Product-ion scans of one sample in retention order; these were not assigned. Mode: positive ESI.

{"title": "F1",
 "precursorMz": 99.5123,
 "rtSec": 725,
 "peaks": {"84.9958": 0.05, "87.0053": 0.03, "88.0048": 0.29, "89.0011": 0.03, "94.0628": 0.06, "96.0097": 0.04, "97.0110": 1.00, "97.0352": 0.05, "98.0118": 0.11}}

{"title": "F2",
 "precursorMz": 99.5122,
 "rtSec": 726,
 "peaks": {"78.9967": 0.14, "87.0037": 0.05, "88.0044": 0.16, "92.9621": 0.07, "94.9440": 0.06, "97.0091": 1.00, "98.0121": 0.07}}

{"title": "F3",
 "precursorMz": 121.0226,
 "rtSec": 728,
 "peaks": {"79.0561": 0.13, "105.0709": 1.00, "114.9828": 0.13}}

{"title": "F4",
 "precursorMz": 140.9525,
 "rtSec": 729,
 "peaks": {"118.9444": 0.09, "118.9647": 0.07, "119.9511": 0.07, "126.9734": 0.13, "129.9494": 0.10, "133.9724": 0.06, "135.9545": 0.18, "140.9520": 1.00}}

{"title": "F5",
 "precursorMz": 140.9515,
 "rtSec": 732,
 "peaks": {"96.0801": 0.10, "96.9750": 0.17, "101.9337": 0.08, "114.9831": 0.12, "118.9442": 0.08, "119.9450": 0.08, "124.0478": 0.09, "128.9405": 0.10, "131.9138": 0.10, "140.9514": 1.00}}

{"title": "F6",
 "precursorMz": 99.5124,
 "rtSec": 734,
 "peaks": {"87.0044": 0.48, "88.0031": 0.44, "96.0081": 0.22, "97.0083": 1.00, "98.0084": 0.07}}

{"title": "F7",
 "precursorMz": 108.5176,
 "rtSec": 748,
 "peaks": {"78.0055": 0.13, "82.0143": 0.11, "86.0054": 0.11, "87.0048": 0.51, "90.0566": 0.08, "90.9027": 0.09, "96.0093": 1.00}}

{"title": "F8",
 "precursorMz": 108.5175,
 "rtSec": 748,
 "peaks": {"80.9388": 0.07, "87.0025": 1.00, "96.0097": 0.80, "99.9283": 0.06, "105.0145": 0.07}}

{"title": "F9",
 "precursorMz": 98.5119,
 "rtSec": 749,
 "peaks": {"77.0030": 0.07, "77.9981": 0.13, "79.0139": 0.05, "79.0252": 0.06, "86.0063": 0.04, "87.0041": 1.00, "87.1070": 0.07, "88.0238": 0.06, "96.0070": 0.45}}

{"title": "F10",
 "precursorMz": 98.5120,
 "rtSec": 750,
 "peaks": {"77.9927": 0.10, "83.0607": 0.06, "87.0028": 1.00, "87.0603": 0.14, "88.0027": 0.14, "88.9494": 0.05, "90.9460": 0.18, "92.9466": 0.10, "92.9854": 0.06, "96.0100": 0.82}}

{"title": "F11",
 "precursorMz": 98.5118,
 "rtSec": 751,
 "peaks": {"79.0173": 0.08, "86.0070": 0.10, "87.0041": 1.00, "88.0235": 0.08, "90.9423": 0.09, "95.0112": 0.33, "96.0080": 1.00}}

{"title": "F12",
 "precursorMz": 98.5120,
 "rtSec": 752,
 "peaks": {"77.9993": 0.10, "78.9993": 0.03, "87.0039": 0.76, "87.1076": 0.03, "90.9482": 0.06, "95.0099": 0.05, "96.0090": 1.00, "96.9811": 0.04, "97.0105": 0.07}}

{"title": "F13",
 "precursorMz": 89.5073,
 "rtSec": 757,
 "peaks": {"77.9989": 0.08, "86.0058": 0.08, "87.0039": 1.00}}

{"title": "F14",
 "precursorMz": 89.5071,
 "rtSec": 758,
 "peaks": {"77.9990": 0.09, "86.0075": 0.06, "87.0039": 1.00}}

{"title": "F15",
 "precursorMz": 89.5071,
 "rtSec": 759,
 "peaks": {"78.0342": 0.03, "86.0064": 0.07, "87.0039": 1.00, "87.0279": 0.03}}

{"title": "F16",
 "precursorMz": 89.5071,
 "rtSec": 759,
 "peaks": {"77.9986": 0.07, "86.0047": 0.04, "87.0039": 1.00}}

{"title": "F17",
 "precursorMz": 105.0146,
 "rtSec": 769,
 "peaks": {"79.0229": 0.81, "79.0550": 1.00, "103.0493": 0.81}}

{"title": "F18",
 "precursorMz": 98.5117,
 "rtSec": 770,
 "peaks": {"77.9952": 0.14, "86.0074": 0.08, "87.0042": 1.00, "87.9896": 0.05, "89.9567": 0.06, "90.9515": 0.05, "95.0139": 0.09, "96.0102": 0.48, "97.0114": 0.06}}

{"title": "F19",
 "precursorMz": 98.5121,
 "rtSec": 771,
 "peaks": {"78.0000": 0.04, "87.0040": 1.00, "88.0095": 0.05, "95.0124": 0.04, "96.0096": 0.66, "96.0309": 0.05, "97.0012": 0.06}}

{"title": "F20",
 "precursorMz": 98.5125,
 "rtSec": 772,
 "peaks": {"78.0002": 0.11, "84.0037": 0.09, "86.0064": 0.08, "87.0045": 1.00, "87.0733": 0.11, "90.9463": 0.04, "92.0160": 0.08, "95.0138": 0.06, "96.0104": 1.00, "96.1040": 0.08}}

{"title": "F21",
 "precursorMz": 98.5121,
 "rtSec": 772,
 "peaks": {"77.0002": 0.11, "77.9979": 0.11, "86.0076": 0.19, "87.0044": 1.00, "90.9490": 0.29, "95.8667": 0.08, "96.0097": 0.95, "96.0428": 0.08, "96.0668": 0.10}}

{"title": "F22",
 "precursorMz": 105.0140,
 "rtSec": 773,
 "peaks": {"79.0549": 1.00, "99.0208": 0.48, "103.0523": 0.77}}

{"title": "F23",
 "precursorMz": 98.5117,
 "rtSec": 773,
 "peaks": {"77.9997": 0.15, "86.0034": 0.08, "87.0038": 0.81, "90.9471": 0.07, "95.0101": 0.06, "95.9403": 0.06, "96.0088": 1.00, "96.0845": 0.06}}

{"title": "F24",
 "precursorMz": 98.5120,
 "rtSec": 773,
 "peaks": {"74.9768": 0.08, "86.0041": 0.11, "87.0046": 1.00, "90.9456": 0.09, "96.0090": 0.78}}

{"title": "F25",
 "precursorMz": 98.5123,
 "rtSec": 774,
 "peaks": {"80.9765": 0.05, "87.0029": 1.00, "90.9491": 0.08, "96.0088": 0.98, "96.0646": 0.06, "97.0105": 0.08}}

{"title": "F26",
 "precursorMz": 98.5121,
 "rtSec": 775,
 "peaks": {"77.9952": 0.11, "87.0039": 1.00, "88.9536": 0.07, "90.9450": 0.05, "96.0071": 0.36}}

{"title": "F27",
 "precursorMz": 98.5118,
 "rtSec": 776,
 "peaks": {"86.5065": 0.11, "87.0037": 1.00, "96.0109": 0.77, "98.5126": 0.20}}

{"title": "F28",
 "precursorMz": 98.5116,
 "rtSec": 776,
 "peaks": {"78.0002": 0.21, "85.9929": 0.10, "87.0036": 1.00, "87.0391": 0.14, "87.0844": 0.05, "90.9507": 0.09, "96.0101": 0.77}}

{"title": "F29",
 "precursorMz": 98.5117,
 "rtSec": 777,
 "peaks": {"86.0000": 0.13, "87.0033": 1.00, "95.0144": 0.15, "96.0097": 0.66}}

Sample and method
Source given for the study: Escherichia coli
Acquired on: maXis 4G
Preparation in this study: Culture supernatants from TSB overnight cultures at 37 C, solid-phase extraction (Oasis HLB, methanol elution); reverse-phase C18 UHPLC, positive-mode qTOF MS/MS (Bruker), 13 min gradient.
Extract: solid-phase extraction, methanol eluate
Medium: tryptic soy broth
Material: culture supernatant
Project: AMG Bloom Attack
Keywords: bacteria, cultures, bloom
Accession: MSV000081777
